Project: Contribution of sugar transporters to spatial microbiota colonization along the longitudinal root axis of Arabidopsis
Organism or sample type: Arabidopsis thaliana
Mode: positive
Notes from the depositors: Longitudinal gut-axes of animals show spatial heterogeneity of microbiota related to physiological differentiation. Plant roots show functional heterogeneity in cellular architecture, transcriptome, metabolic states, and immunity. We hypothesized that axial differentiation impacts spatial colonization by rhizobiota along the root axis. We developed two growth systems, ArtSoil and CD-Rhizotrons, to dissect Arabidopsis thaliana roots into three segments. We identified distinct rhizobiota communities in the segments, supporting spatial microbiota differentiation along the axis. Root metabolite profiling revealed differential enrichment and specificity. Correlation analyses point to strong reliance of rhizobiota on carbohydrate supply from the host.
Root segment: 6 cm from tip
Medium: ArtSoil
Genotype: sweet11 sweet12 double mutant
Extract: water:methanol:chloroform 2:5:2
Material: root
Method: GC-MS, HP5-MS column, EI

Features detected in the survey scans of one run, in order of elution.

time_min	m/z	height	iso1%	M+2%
7.85	141.0	1.1e3	-	-
7.86	89.0	2.3e3	-	-
7.86	216.1	1.9e3	-	-
7.87	144.9	1.2e3	-	-
7.91	214.1	9.8e2	-	-
7.91	95.0	2.3e3	-	-
7.92	88.0	2.2e3	-	-
7.92	129.0	2.1e3	-	-
7.92	92.0	1.1e3	-	-
7.92	118.0	5.8e3	-	-
7.92	91.0	4.7e3	-	-
7.92	116.0	4.4e3	-	-
7.92	108.0	4.0e3	-	-
7.92	143.0	3.5e3	-	-
7.92	86.0	2.9e3	-	-
7.92	200.0	2.2e3	-	-
7.92	195.0	1.8e3	23	-
7.92	109.0	1.7e3	-	-
7.92	232.0	1.4e3	-	-
7.92	120.0	1.4e3	-	-
7.93	198.0	2.1e3	-	-
7.93	61.0	2.1e3	-	-
7.93	173.0	1.6e3	-	-
7.93	120.9	1.4e3	-	-
7.93	132.0	6.6e3	-	-
7.93	83.1	3.6e3	-	-
7.93	84.0	9.8e2	-	-
7.93	159.0	8.9e2	-	-
7.96	265.0	2.7e3	28	25
7.96	248.9	1.5e3	-	-
7.96	370.1	4.0e3	-	-
7.96	371.1	2.5e3	29	-
7.98	64.0	8.9e2	-	-
7.99	100.0	4.9e3	-	-
7.99	128.0	2.0e3	-	-
7.99	246.1	1.6e3	25	-
7.99	101.0	2.2e3	-	-
7.99	115.0	1.3e3	-	-
8.03	193.0	4.7e3	21	8
8.03	170.0	2.6e3	-	-
8.03	138.9	1.9e3	-	-
8.03	113.0	1.2e3	-	-
8.04	87.0	2.4e3	-	-
8.06	189.0	2.9e3	23	-
8.07	171.0	3.5e3	20	16
8.07	221.0	1.3e3	-	-
8.08	98.0	1.7e3	-	-
8.08	125.0	9.4e2	-	-
8.08	97.0	2.6e3	-	-
8.08	227.1	3.6e3	-	-
8.09	228.0	1.0e3	-	-
8.09	217.0	2.4e3	23	11
8.10	210.9	1.7e3	-	-
8.11	159.0	1.5e3	-	-
8.12	157.0	1.6e3	-	-
8.12	111.0	2.3e3	-	-
8.14	68.0	8.8e2	-	-
8.15	180.0	6.4e3	14	-
8.15	379.1	3.5e3	17	-
8.15	322.0	2.2e3	15	-
8.15	224.0	1.3e3	21	-
8.15	82.0	9.6e2	-	-
8.15	176.9	9.2e2	-	-
8.16	87.0	5.3e3	-	-
8.16	115.0	2.5e3	-	-
8.16	128.0	1.5e3	-	-
8.16	249.9	1.5e3	-	-
8.16	112.9	1.4e3	-	-
8.16	133.0	5.4e3	-	-
8.16	249.0	4.8e3	-	-
8.16	204.0	3.1e3	-	-
8.16	205.0	2.0e3	-	-
8.16	150.0	2.0e3	-	-
8.16	250.9	1.8e3	-	-
8.16	114.0	1.8e3	-	-
8.16	157.0	1.7e3	-	-
8.16	192.9	1.4e3	-	-
8.16	285.0	1.4e3	-	-
8.16	141.0	1.1e3	-	-
8.16	100.0	5.0e3	-	-
8.16	186.0	4.4e3	-	-
8.16	132.0	4.4e3	-	-
8.16	64.0	2.5e3	-	-
8.16	155.0	1.5e3	-	-
8.16	353.0	1.2e3	31	-
8.16	278.9	9.1e2	-	-
8.17	187.0	1.3e3	-	-
8.17	65.0	9.6e2	-	-
8.17	84.0	1.1e3	-	-
8.21	95.9	2.3e3	-	-
8.21	209.0	2.2e3	-	-
8.22	259.0	1.3e3	-	-
8.22	222.0	9.2e2	-	-
8.22	221.0	2.7e3	-	-
8.23	156.9	1.1e3	-	-
8.24	213.0	9.0e2	-	-
8.26	248.0	1.9e3	28	19
8.27	145.0	2.8e3	-	-
8.27	205.0	2.7e3	22	-
8.27	95.0	2.4e3	-	-
